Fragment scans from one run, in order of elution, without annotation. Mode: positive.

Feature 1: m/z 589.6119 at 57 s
72.082 (5), 101.072 (10), 129.069 (6), 129.102 (47), 134.044 (20), 159.079 (6), 159.112 (100), 160.116 (11), 187.106 (18), 239.112 (11), 240.097 (13), 240.134 (14), 245.078 (9), 257.128 (6), 260.139 (8), 285.117 (9), 315.171 (5), 351.167 (5)

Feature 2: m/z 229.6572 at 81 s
70.066 (5), 72.081 (13), 83.061 (6), 86.097 (15), 110.071 (40), 111.072 (6), 112.086 (14), 115.087 (14), 141.105 (6), 143.081 (8), 152.070 (41), 156.075 (8), 169.096 (15), 185.103 (27), 194.093 (8), 211.118 (100), 212.120 (8), 228.145 (11)

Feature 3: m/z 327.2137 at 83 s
86.097 (6), 115.088 (8), 120.082 (12), 121.085 (5), 129.099 (6), 141.101 (6), 152.069 (7), 166.085 (8), 169.097 (11), 185.102 (25), 211.117 (100), 212.125 (14), 228.145 (36)

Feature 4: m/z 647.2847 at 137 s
70.065 (5), 102.054 (6), 157.058 (6), 171.112 (5), 181.095 (5), 199.106 (19), 209.088 (4), 227.102 (46), 228.107 (6), 229.116 (20), 231.096 (8), 247.128 (13), 272.160 (5), 286.102 (9), 326.168 (5), 344.180 (100), 345.183 (19), 647.289 (5)

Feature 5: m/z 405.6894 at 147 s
91.054 (5), 110.071 (16), 119.047 (7), 129.100 (10), 136.074 (100), 137.077 (12), 155.079 (4), 156.074 (30), 207.110 (7), 212.099 (4)

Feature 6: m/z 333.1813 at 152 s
84.080 (17), 103.053 (7), 120.079 (100), 121.082 (10), 129.100 (55), 139.084 (6), 153.100 (6), 157.058 (5), 166.085 (20), 171.110 (6), 191.079 (7), 200.136 (9), 202.080 (5), 208.105 (11), 226.116 (8), 237.156 (5), 271.137 (7), 314.176 (6)

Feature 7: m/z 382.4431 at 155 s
86.095 (25), 110.069 (100), 111.072 (7), 129.100 (15), 136.074 (38), 165.051 (11), 173.124 (8), 181.091 (8), 182.079 (10), 207.084 (22), 213.131 (10), 224.110 (8), 235.079 (25), 252.105 (20), 253.090 (9), 253.161 (39), 270.192 (11), 343.241 (11)

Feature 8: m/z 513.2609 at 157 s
84.079 (16), 120.078 (100), 121.081 (10), 129.099 (49), 141.062 (7), 145.056 (8), 152.031 (6), 166.082 (56), 167.086 (6), 169.057 (15), 171.109 (6), 186.083 (50), 202.078 (6), 228.166 (8), 273.113 (7), 285.151 (8), 360.144 (8), 488.237 (6)

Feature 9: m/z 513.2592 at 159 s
84.078 (17), 86.095 (7), 110.069 (8), 120.078 (100), 121.081 (14), 129.063 (7), 129.099 (58), 145.057 (7), 166.082 (53), 167.084 (8), 169.056 (14), 171.108 (8), 186.083 (46), 228.166 (7), 249.115 (7), 273.113 (7), 285.148 (8), 360.141 (10)

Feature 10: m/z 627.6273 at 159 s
84.042 (8), 84.078 (7), 86.094 (7), 101.069 (13), 129.063 (8), 129.098 (40), 132.098 (17), 146.087 (7), 159.108 (100), 160.110 (9), 187.103 (17), 201.118 (6), 231.093 (8), 239.109 (8), 240.127 (10), 247.123 (14), 257.117 (9), 315.158 (9)

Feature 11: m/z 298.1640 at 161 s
70.064 (5), 84.043 (11), 84.079 (19), 103.051 (19), 112.084 (14), 115.083 (10), 120.077 (100), 121.081 (9), 129.098 (28), 140.078 (5), 141.062 (6), 152.029 (7), 166.082 (8), 172.103 (6), 197.098 (30), 214.123 (12), 227.126 (7), 240.128 (5)

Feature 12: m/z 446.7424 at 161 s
84.042 (20), 84.079 (35), 86.094 (17), 112.084 (19), 120.077 (56), 129.062 (29), 129.098 (100), 141.062 (33), 152.030 (33), 166.081 (43), 169.056 (38), 186.083 (16), 197.098 (56), 214.124 (26), 240.129 (21), 253.112 (29), 342.216 (19), 432.245 (40)

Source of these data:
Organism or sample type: Mus musculus
Mass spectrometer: impact
Method: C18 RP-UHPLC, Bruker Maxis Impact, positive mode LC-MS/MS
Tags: GNPS, Metabolomics, mus musculus
MassIVE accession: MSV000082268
